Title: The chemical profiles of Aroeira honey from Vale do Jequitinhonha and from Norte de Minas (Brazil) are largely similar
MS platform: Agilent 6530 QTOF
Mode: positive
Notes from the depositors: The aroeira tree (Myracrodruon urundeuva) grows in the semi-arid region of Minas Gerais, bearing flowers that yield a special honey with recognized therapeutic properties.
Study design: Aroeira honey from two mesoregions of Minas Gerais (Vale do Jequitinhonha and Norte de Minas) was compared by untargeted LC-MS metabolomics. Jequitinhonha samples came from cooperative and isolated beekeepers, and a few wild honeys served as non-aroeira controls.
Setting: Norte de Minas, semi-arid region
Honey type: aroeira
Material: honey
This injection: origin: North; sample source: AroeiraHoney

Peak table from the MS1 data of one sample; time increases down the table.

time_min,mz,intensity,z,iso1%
11.99,241.085,1.2e3,-,-
11.99,123.112,1.2e3,-,-
11.99,239.084,1.1e3,-,-
11.99,237.103,1.1e3,-,-
12.00,293.131,1.5e3,-,-
12.00,251.158,1.4e3,-,-
12.00,249.044,1.3e3,-,-
12.00,217.108,1.0e3,-,-
12.01,450.241,3.2e3,2,45
12.01,273.129,1.6e3,-,-
12.01,351.139,1.6e3,-,-
12.01,287.144,1.6e3,-,-
12.01,476.212,1.6e3,-,-
12.01,273.168,1.5e3,-,-
12.01,261.125,1.5e3,-,-
12.01,365.108,1.5e3,-,-
12.01,126.965,1.3e3,-,-
12.01,393.146,1.3e3,-,-
12.01,341.149,1.1e3,-,-
12.01,313.122,2.9e3,-,-
12.01,299.114,1.8e3,-,-
12.01,428.161,1.4e3,-,-
12.01,207.099,1.1e3,-,-
12.01,161.059,1.1e3,-,-
12.02,335.102,4.8e3,-,-
12.02,118.916,2.5e3,-,-
12.02,297.237,1.7e3,-,-
12.02,170.151,1.6e3,-,-
12.02,136.109,1.6e3,-,-
12.02,245.077,1.4e3,-,-
12.02,368.064,1.3e3,-,-
12.02,158.187,1.1e3,-,-
12.03,355.127,4.7e3,-,-
12.03,369.061,2.3e3,-,-
12.03,136.046,1.3e3,-,-
12.03,104.104,1.2e3,-,-
12.03,423.155,1.1e3,-,-
12.06,131.931,2.8e3,-,-
12.06,111.010,1.7e3,-,-
12.06,159.085,1.5e3,-,-
12.06,209.115,1.4e3,-,-
12.06,141.091,1.3e3,-,-
12.06,112.956,1.2e3,-,-
12.06,223.099,1.1e3,-,-
12.07,268.063,3.3e3,-,-
12.07,100.957,1.9e3,-,-
12.07,137.964,1.5e3,-,-
12.08,205.085,2.6e3,-,-
12.08,184.985,2.0e3,-,-
12.08,198.148,2.0e3,-,-
12.08,143.001,1.4e3,-,-
12.08,101.966,1.3e3,-,-
12.08,109.102,1.3e3,-,-
12.08,168.984,1.1e3,-,-
12.09,277.138,1.4e3,-,-
12.09,315.154,1.1e3,-,-
12.10,158.154,2.5e3,-,-
12.10,171.101,2.2e3,-,-
12.10,127.039,2.1e3,-,-
12.10,139.963,1.5e3,-,-
12.10,227.126,1.5e3,-,-
12.10,103.076,1.3e3,-,-
12.10,305.131,1.1e3,-,-
12.10,379.204,1.1e3,-,-
12.11,107.073,3.8e3,-,-
12.11,347.122,3.3e3,-,-
12.11,268.066,2.9e3,-,-
12.11,118.919,1.8e3,-,-
12.11,241.945,1.6e3,-,-
12.11,269.062,1.4e3,-,-
12.12,242.945,4.2e3,-,-
12.12,151.035,3.5e3,-,-
12.12,299.091,3.0e3,-,-
12.12,351.096,2.4e3,-,-
12.12,160.075,2.3e3,-,-
12.12,197.079,2.3e3,-,-
12.12,185.044,2.1e3,-,-
12.12,233.077,1.7e3,-,-
12.12,223.132,1.6e3,-,-
12.12,130.123,1.2e3,-,-
12.12,108.080,1.1e3,-,-
12.12,148.112,1.6e3,-,-
12.12,118.086,1.6e3,-,-
12.12,136.933,1.6e3,-,-
12.13,126.972,4.2e3,-,-
12.13,128.988,2.6e3,-,-
12.14,113.964,2.6e3,-,-
